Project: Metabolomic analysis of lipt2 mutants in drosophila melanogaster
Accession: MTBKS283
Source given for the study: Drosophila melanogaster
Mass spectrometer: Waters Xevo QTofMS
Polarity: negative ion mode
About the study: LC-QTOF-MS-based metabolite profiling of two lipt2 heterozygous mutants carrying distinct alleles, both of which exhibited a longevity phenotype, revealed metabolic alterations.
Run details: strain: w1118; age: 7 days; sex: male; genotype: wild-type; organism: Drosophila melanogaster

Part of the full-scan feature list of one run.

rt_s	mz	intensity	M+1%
595	202.985	4.5e1	-
597	142.016	1.9e1	-
605	142.019	1.6e1	-
618	209.081	2.7e1	-
618	142.016	1.8e1	-
618	155.071	1.7e1	-
619	119.032	4.1e1	-
622	217.002	1.3e2	-
622	202.984	4.8e1	-
622	188.972	1.7e1	-
635	142.020	2.4e1	-
641	766.100	3.2e1	-
642	535.590	1.8e1	-
644	202.985	4.4e1	-
650	202.984	3.7e1	-
651	142.976	2.5e1	-
656	112.984	5.0e1	-
658	212.979	7.2e1	-
658	168.988	1.0e2	-
665	217.003	9.7e1	-
668	202.988	3.1e1	-
672	239.068	2.6e1	-
672	383.294	2.0e1	-
673	397.307	3.0e1	-
674	808.124	4.1e1	38
675	142.018	2.2e1	-
678	887.412	7.8e1	99
681	159.102	1.9e2	11
691	202.986	3.0e1	-
707	202.985	2.5e1	-
709	142.978	3.0e1	-
710	153.056	2.3e1	-
711	288.182	2.0e1	-
712	142.020	2.2e1	-
718	128.958	1.7e1	-
719	202.987	2.5e1	-
720	142.024	2.2e1	-
734	217.005	4.4e1	-
735	119.034	5.4e1	16
735	142.973	2.9e1	-
735	401.144	1.2e2	-
736	415.161	1.7e2	21
736	402.153	2.6e1	-
737	391.114	4.7e1	-
737	202.986	1.6e1	-
737	217.003	4.5e1	-
739	128.957	1.9e1	-
741	142.018	2.8e1	-
746	119.036	5.0e1	-
749	142.976	3.0e1	-
749	129.093	2.3e1	-
754	119.035	5.3e1	10
761	226.143	1.5e2	-
761	73.028	4.2e1	-
761	217.002	2.7e1	-
763	273.055	1.2e2	-
763	242.141	3.3e1	-
763	262.975	2.8e1	-
763	288.177	1.7e1	-
763	156.104	2.2e1	-
764	142.974	3.4e1	-
765	200.130	4.7e1	-
768	435.108	1.2e2	-
774	266.986	2.0e1	-
776	89.027	1.7e1	-
778	475.205	2.5e1	-
779	185.117	6.8e1	-
779	128.961	1.6e1	-
782	209.081	2.4e1	-
787	96.968	2.0e1	-
788	267.101	1.4e2	-
789	89.026	1.6e1	-
793	182.988	2.4e1	-
796	142.978	3.0e1	-
796	318.904	1.8e1	-
800	313.212	1.6e1	-
800	143.108	6.2e1	-
800	208.103	2.3e1	-
805	253.147	2.9e1	-
810	177.090	2.5e1	-
814	156.990	1.0e2	-
814	142.975	4.0e1	-
816	128.960	1.9e1	-
823	187.134	1.3e3	13
823	143.108	5.3e1	-
828	193.087	1.4e3	12
829	89.026	1.8e1	-
832	119.035	6.4e1	-
833	239.060	1.7e2	24
833	223.025	4.9e1	-
836	383.291	3.4e2	30
836	373.264	3.1e2	-
836	375.262	1.0e2	-
837	397.307	3.1e2	24
837	374.263	6.5e1	-
837	142.019	3.0e1	-
837	293.175	9.4e1	-
837	329.231	6.5e1	-
840	297.216	5.1e1	-
841	318.976	3.3e1	-
841	362.967	2.6e1	-
842	276.157	2.4e1	-
842	142.974	2.1e1	-
843	182.991	3.3e1	-
845	501.070	2.5e1	-
846	213.150	2.8e2	14
847	329.230	5.5e1	-
847	157.123	2.2e2	11
848	326.196	9.1e1	-
848	327.203	2.4e1	-
849	280.191	2.0e1	-
849	381.181	1.9e1	-
849	412.961	4.2e1	-
849	565.075	2.8e1	-
850	473.217	7.7e2	28
850	459.201	3.0e2	-
850	182.987	3.6e1	-
851	371.244	1.5e2	-
851	182.991	4.5e1	-
852	420.287	5.0e1	-
854	352.212	1.8e2	-
855	329.219	1.6e3	-
855	657.430	8.9e2	45
855	643.411	7.6e1	-
855	396.201	6.3e1	-
855	410.217	5.9e1	38
855	311.227	2.4e1	-
856	328.211	5.1e3	-
856	314.197	4.6e2	-
856	462.962	1.1e2	-
856	336.229	1.6e2	-
856	418.973	4.5e1	-
857	171.139	2.4e2	15
857	249.147	1.4e2	-
857	183.137	6.2e1	-
857	313.238	5.6e1	-
857	373.262	3.6e1	-
858	313.080	1.2e2	-
859	335.212	8.5e1	-
859	299.234	6.4e1	-
859	420.288	4.1e1	-
860	354.227	2.4e3	23
860	709.464	1.2e2	-
860	436.233	4.9e1	-
861	340.211	2.2e2	16
861	342.230	1.2e2	-
861	156.991	3.0e1	-
861	383.285	2.0e1	-
862	315.252	1.5e2	-
864	265.149	1.9e2	-
865	356.243	4.4e3	-
865	357.252	1.1e3	-
865	713.496	5.2e2	-
865	221.156	3.3e1	-
865	456.169	2.9e2	34
865	295.229	8.9e1	-
865	424.233	8.1e1	-
866	342.228	2.2e3	23
866	685.468	9.1e1	-
866	342.560	6.4e1	-
866	243.204	2.0e1	-
867	297.244	1.2e3	19
867	333.220	1.2e2	-
867	407.263	1.0e2	-
867	482.185	7.3e1	-
868	382.260	1.1e3	-
868	765.532	2.6e1	-
868	569.276	1.2e2	-
868	182.992	5.0e1	-
868	98.941	2.5e1	-
869	368.249	1.5e2	-
869	131.947	7.4e1	-
869	269.214	2.7e1	-
870	199.169	3.1e3	10
870	205.160	3.7e2	-
870	206.166	4.8e1	-
870	267.159	4.7e1	-
870	791.550	2.5e1	-
870	201.856	1.8e1	-
870	408.274	3.7e3	28
870	819.568	5.5e1	-
870	230.870	3.9e1	-
871	595.289	2.6e2	-
871	200.860	5.5e1	-
872	459.331	2.0e2	-
872	293.178	6.8e1	-
872	326.186	2.7e1	-
872	449.305	4.6e2	-
872	473.349	4.3e2	32
872	545.275	9.8e1	35
872	413.329	4.8e1	-
873	384.276	1.3e3	-
873	225.185	2.3e2	-
874	213.187	4.9e1	-
874	795.569	4.2e1	-
874	230.873	3.9e1	-
875	410.292	1.9e3	29
875	271.230	4.2e1	-
875	492.294	3.0e1	-
875	201.859	1.7e1	-
